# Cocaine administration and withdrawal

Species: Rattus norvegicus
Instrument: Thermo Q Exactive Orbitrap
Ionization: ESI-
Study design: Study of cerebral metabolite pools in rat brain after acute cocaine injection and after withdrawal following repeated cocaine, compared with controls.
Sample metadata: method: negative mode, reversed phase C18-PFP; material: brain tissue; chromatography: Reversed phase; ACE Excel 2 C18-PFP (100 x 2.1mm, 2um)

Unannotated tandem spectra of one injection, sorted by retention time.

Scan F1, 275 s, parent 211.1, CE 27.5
148.1 = 2 | 154.1 = 100 | 167.1 = 39

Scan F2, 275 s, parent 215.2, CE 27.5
85.0 = 4 | 113.1 = 10 | 169.1 = 100 | 170.1 = 14 | 171.1 = 10 | 179.1 = 5 | 195.1 = 7 | 196.0 = 3 | 197.1 = 18 | 215.1 = 2

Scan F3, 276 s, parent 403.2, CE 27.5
118.9 = 8 | 131.1 = 7 | 143.0 = 16 | 160.9 = 2 | 162.1 = 4 | 178.9 = 20 | 222.6 = 24 | 223.3 = 100 | 224.1 = 4 | 235.2 = 2 | 284.1 = 5 | 297.1 = 4 | 321.1 = 2 | 327.3 = 4 | 330.3 = 2 | 335.1 = 2 | 340.7 = 7 | 358.2 = 17 | 359.1 = 14 | 360.2 = 7 | 369.6 = 3 | 373.1 = 3 | 373.7 = 3 | 380.4 = 2 | 384.3 = 14 | 385.2 = 23 | 386.2 = 4 | 403.0 = 3

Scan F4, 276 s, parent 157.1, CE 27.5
113.1 = 1 | 139.1 = 1 | 157.1 = 100

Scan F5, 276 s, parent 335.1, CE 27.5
215.3 = 2 | 257.3 = 3 | 272.7 = 5 | 273.3 = 3 | 275.1 = 10 | 290.4 = 4 | 291.2 = 8 | 294.9 = 100 | 316.3 = 10 | 317.3 = 10

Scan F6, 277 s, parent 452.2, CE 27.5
137.1 = 2 | 154.1 = 100 | 297.2 = 39 | 433.2 = 2 | 434.2 = 6

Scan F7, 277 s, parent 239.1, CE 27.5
83.0 = 3 | 111.1 = 4 | 129.0 = 71 | 137.1 = 3 | 155.1 = 3 | 177.1 = 3 | 195.0 = 5 | 221.1 = 100 | 222.2 = 2 | 223.0 = 2

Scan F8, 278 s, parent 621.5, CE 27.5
487.4 = 3 | 535.4 = 100 | 536.5 = 24 | 559.5 = 70 | 560.5 = 20 | 576.1 = 2 | 577.4 = 2 | 603.4 = 51 | 604.5 = 13

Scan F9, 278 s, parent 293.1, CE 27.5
221.1 = 23 | 236.1 = 100

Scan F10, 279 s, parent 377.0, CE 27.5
293.1 = 4 | 315.0 = 100 | 358.2 = 2 | 358.9 = 9

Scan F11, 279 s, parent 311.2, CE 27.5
249.2 = 100 | 250.2 = 14 | 293.2 = 43 | 294.3 = 8

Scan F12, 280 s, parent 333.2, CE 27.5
203.2 = 4 | 205.1 = 11 | 217.0 = 5 | 231.1 = 2 | 259.2 = 3 | 276.0 = 5 | 283.2 = 5 | 285.2 = 59 | 286.3 = 17 | 287.2 = 100 | 288.2 = 20 | 315.2 = 6

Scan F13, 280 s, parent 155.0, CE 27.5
71.0 = 1 | 97.0 = 1 | 111.0 = 3 | 113.0 = 1 | 125.0 = 1 | 125.9 = 1 | 127.0 = 6 | 127.9 = 1 | 136.0 = 2 | 137.1 = 6 | 141.2 = 1 | 146.1 = 2 | 155.2 = 100

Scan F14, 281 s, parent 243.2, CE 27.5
125.0 = 100 | 169.0 = 23

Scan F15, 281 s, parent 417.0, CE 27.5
244.9 = 3 | 253.4 = 4 | 264.1 = 2 | 295.0 = 10 | 300.1 = 5 | 311.1 = 8 | 320.1 = 3 | 328.2 = 4 | 329.0 = 4 | 333.2 = 3 | 340.1 = 4 | 353.2 = 4 | 354.2 = 5 | 355.3 = 10 | 356.1 = 4 | 361.5 = 4 | 372.3 = 14 | 373.2 = 100 | 374.3 = 2 | 386.1 = 12 | 388.3 = 3 | 390.2 = 2 | 394.2 = 2 | 397.9 = 4 | 398.8 = 11 | 399.4 = 3 | 400.1 = 2 | 416.7 = 15

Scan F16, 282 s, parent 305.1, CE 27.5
249.1 = 4 | 250.0 = 3 | 251.1 = 4 | 261.1 = 4 | 263.1 = 3 | 277.1 = 100 | 278.0 = 17 | 305.1 = 4

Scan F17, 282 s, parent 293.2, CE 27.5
193.1 = 53 | 194.3 = 5 | 220.6 = 5 | 221.3 = 34 | 236.1 = 100 | 237.2 = 2 | 248.5 = 5 | 249.1 = 49 | 250.2 = 3

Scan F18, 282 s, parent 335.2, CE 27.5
271.2 = 5 | 273.2 = 100 | 274.2 = 18 | 291.2 = 20 | 292.2 = 4 | 295.0 = 17 | 299.2 = 6 | 317.2 = 68 | 318.2 = 10

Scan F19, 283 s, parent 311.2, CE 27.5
249.2 = 100 | 250.3 = 16 | 268.1 = 3 | 293.1 = 56 | 294.2 = 8

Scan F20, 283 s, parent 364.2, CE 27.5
246.2 = 98 | 247.2 = 17 | 264.2 = 4 | 290.1 = 15 | 318.9 = 10 | 320.3 = 100 | 321.3 = 15 | 346.0 = 2

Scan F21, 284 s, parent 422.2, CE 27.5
123.9 = 42 | 151.0 = 5 | 154.3 = 2 | 202.9 = 21 | 229.0 = 4 | 231.1 = 3 | 232.1 = 21 | 256.1 = 40 | 257.1 = 5 | 314.2 = 5 | 316.1 = 100 | 317.2 = 17 | 377.1 = 7 | 378.2 = 5 | 392.2 = 4 | 394.3 = 2 | 403.1 = 3 | 405.1 = 3 | 406.2 = 4 | 407.2 = 3

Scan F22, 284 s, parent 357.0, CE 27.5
294.0 = 4 | 295.1 = 10 | 296.3 = 3 | 297.3 = 13 | 312.0 = 5 | 312.7 = 9 | 313.3 = 17 | 314.3 = 100 | 339.2 = 17 | 340.2 = 3

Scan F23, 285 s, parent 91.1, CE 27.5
59.0 = 4 | 71.0 = 8 | 89.0 = 2 | 90.9 = 100

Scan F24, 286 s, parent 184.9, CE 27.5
68.9 = 13 | 72.0 = 4 | 86.9 = 11 | 89.1 = 53 | 90.0 = 4 | 97.1 = 22 | 103.1 = 3 | 111.0 = 20 | 113.1 = 8 | 114.9 = 20 | 123.2 = 14 | 124.0 = 3 | 125.0 = 9 | 127.1 = 4 | 135.1 = 10 | 139.2 = 9 | 140.4 = 43 | 141.1 = 100 | 141.9 = 10 | 151.8 = 6 | 153.0 = 13 | 154.9 = 20 | 157.2 = 5 | 164.2 = 4 | 165.9 = 19 | 166.9 = 92 | 181.9 = 4 | 185.2 = 48

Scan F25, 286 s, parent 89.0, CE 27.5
88.0 = 6 | 89.0 = 100

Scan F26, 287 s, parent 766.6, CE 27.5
303.3 = 33 | 311.6 = 29 | 318.2 = 24 | 447.7 = 25 | 475.4 = 25 | 561.5 = 22 | 592.6 = 19 | 637.9 = 21 | 641.4 = 22 | 652.4 = 41 | 657.0 = 38 | 668.9 = 55 | 687.4 = 19 | 695.3 = 23 | 704.1 = 44 | 718.3 = 26 | 721.9 = 100 | 722.9 = 21 | 723.6 = 24 | 734.0 = 53 | 735.0 = 32 | 738.1 = 29 | 742.1 = 34 | 744.0 = 75 | 744.8 = 46 | 747.5 = 31 | 748.4 = 31 | 750.6 = 43

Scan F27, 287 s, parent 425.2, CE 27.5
363.0 = 6 | 381.2 = 100 | 382.2 = 27

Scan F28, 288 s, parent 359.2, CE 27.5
163.8 = 4 | 203.1 = 5 | 217.2 = 3 | 271.2 = 7 | 281.3 = 8 | 297.2 = 100 | 298.2 = 17 | 315.3 = 63 | 316.3 = 15 | 341.2 = 42 | 342.3 = 11

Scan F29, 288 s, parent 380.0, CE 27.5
347.9 = 100

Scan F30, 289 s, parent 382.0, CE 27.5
348.2 = 3 | 349.1 = 40 | 350.0 = 100

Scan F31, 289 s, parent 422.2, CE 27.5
124.0 = 22 | 150.9 = 3 | 203.1 = 6 | 232.0 = 15 | 256.1 = 25 | 257.1 = 3 | 316.1 = 100 | 317.1 = 16 | 406.2 = 4 | 407.1 = 3

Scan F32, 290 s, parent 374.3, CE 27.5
176.4 = 11 | 193.2 = 7 | 216.7 = 8 | 255.1 = 10 | 283.5 = 15 | 289.3 = 12 | 290.1 = 9 | 296.4 = 9 | 299.2 = 17 | 300.1 = 15 | 303.0 = 6 | 312.1 = 24 | 313.3 = 15 | 315.1 = 6 | 328.8 = 33 | 330.2 = 9 | 331.2 = 18 | 332.2 = 7 | 335.2 = 7 | 339.1 = 14 | 341.2 = 9 | 342.3 = 7 | 343.3 = 10 | 345.2 = 10 | 347.2 = 7 | 355.2 = 17 | 356.3 = 100 | 357.3 = 21

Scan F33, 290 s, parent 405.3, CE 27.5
143.1 = 3 | 225.2 = 35 | 226.3 = 5 | 243.2 = 4 | 286.3 = 3 | 288.1 = 52 | 306.3 = 5 | 332.3 = 23 | 360.4 = 10 | 361.2 = 2 | 362.3 = 100 | 386.3 = 3 | 387.3 = 13 | 388.2 = 6

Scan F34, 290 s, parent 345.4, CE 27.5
271.1 = 6 | 280.4 = 49 | 281.4 = 100 | 282.5 = 57 | 283.4 = 6 | 313.3 = 5 | 324.4 = 15 | 325.4 = 31 | 326.4 = 22 | 327.3 = 4

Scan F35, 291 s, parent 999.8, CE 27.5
980.5 = 23 | 982.5 = 3 | 985.4 = 100

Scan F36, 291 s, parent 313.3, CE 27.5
251.3 = 100 | 252.2 = 11 | 295.3 = 36 | 296.2 = 5

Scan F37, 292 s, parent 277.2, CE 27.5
205.2 = 49 | 206.1 = 5 | 221.2 = 7 | 233.1 = 100 | 234.2 = 11

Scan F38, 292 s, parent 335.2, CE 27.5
193.0 = 3 | 221.3 = 3 | 233.1 = 2 | 259.4 = 4 | 261.2 = 4 | 262.2 = 2 | 273.2 = 3 | 285.3 = 6 | 287.2 = 100 | 288.3 = 19 | 289.2 = 57 | 290.2 = 12 | 291.1 = 3 | 294.9 = 15 | 307.1 = 7 | 315.2 = 5 | 316.2 = 6 | 317.1 = 16 | 318.2 = 3

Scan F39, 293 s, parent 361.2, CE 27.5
297.2 = 3 | 299.2 = 100 | 300.3 = 19 | 317.1 = 22 | 318.3 = 4 | 325.3 = 3 | 343.2 = 47 | 344.3 = 8

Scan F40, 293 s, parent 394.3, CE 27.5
128.0 = 35 | 265.2 = 68 | 266.2 = 9 | 350.3 = 25 | 351.3 = 2 | 375.6 = 9 | 376.2 = 100 | 377.3 = 11

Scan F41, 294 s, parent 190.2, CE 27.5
189.2 = 9 | 190.2 = 100

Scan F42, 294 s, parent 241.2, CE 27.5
83.0 = 3 | 111.0 = 6 | 129.0 = 100 | 195.2 = 4 | 197.1 = 5 | 221.3 = 3 | 223.1 = 77 | 224.2 = 3

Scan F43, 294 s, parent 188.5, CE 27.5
73.0 = 7 | 115.1 = 2 | 125.2 = 5 | 143.2 = 10 | 156.9 = 7 | 169.2 = 100 | 170.2 = 4 | 171.1 = 13

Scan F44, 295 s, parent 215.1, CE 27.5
169.2 = 35 | 170.1 = 2 | 171.1 = 3 | 179.2 = 6 | 195.1 = 5 | 197.1 = 100 | 198.1 = 4

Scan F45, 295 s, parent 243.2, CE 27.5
83.0 = 4 | 83.9 = 2 | 85.0 = 2 | 99.1 = 3 | 110.9 = 6 | 111.9 = 2 | 113.0 = 7 | 114.0 = 7 | 125.0 = 4 | 127.0 = 23 | 128.2 = 17 | 129.0 = 67 | 129.9 = 44 | 131.0 = 6 | 184.9 = 6 | 185.6 = 2 | 196.1 = 2 | 197.2 = 48 | 198.2 = 11 | 212.7 = 10 | 222.1 = 2 | 224.1 = 100 | 225.1 = 90 | 226.1 = 10 | 228.9 = 5 | 241.3 = 3 | 243.2 = 10

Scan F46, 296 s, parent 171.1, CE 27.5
127.0 = 1 | 153.1 = 1 | 171.1 = 100

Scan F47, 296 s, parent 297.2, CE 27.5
97.0 = 2 | 151.1 = 100 | 152.1 = 4 | 179.2 = 3 | 195.1 = 3 | 225.1 = 36 | 226.2 = 3 | 241.1 = 2 | 253.1 = 2 | 281.0 = 2

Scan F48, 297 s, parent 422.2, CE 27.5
123.9 = 47 | 150.9 = 4 | 203.0 = 27 | 216.0 = 2 | 229.2 = 4 | 231.2 = 4 | 232.0 = 20 | 233.1 = 3 | 256.0 = 32 | 257.1 = 5 | 314.1 = 5 | 316.1 = 100 | 317.1 = 14 | 390.2 = 4 | 392.2 = 4 | 393.3 = 2 | 394.4 = 3 | 404.3 = 2 | 405.3 = 4 | 406.2 = 4 | 407.2 = 3

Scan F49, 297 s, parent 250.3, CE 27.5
113.7 = 3 | 121.1 = 2 | 137.0 = 8 | 138.0 = 2 | 163.1 = 2 | 177.1 = 4 | 177.9 = 3 | 179.1 = 8 | 180.1 = 3 | 185.0 = 5 | 185.6 = 3 | 187.1 = 3 | 189.2 = 3 | 205.1 = 12 | 206.1 = 10 | 207.2 = 5 | 208.8 = 6 | 218.1 = 2 | 220.1 = 19 | 221.1 = 8 | 223.2 = 2 | 231.0 = 5 | 232.3 = 2 | 233.2 = 7 | 234.1 = 7 | 235.1 = 51 | 236.1 = 9 | 250.1 = 100

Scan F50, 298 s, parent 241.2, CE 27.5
96.9 = 3 | 110.9 = 3 | 113.0 = 31 | 125.1 = 4 | 127.1 = 100 | 128.2 = 9 | 129.1 = 15 | 143.0 = 3 | 166.9 = 3 | 179.1 = 2 | 181.1 = 4 | 183.0 = 2 | 184.3 = 12 | 184.9 = 3 | 185.8 = 3 | 195.2 = 2 | 196.3 = 6 | 197.1 = 8 | 211.9 = 3 | 213.0 = 3 | 223.0 = 53 | 224.2 = 7 | 225.2 = 2 | 240.9 = 2

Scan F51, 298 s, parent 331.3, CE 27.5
313.3 = 100 | 314.3 = 26 | 331.3 = 6
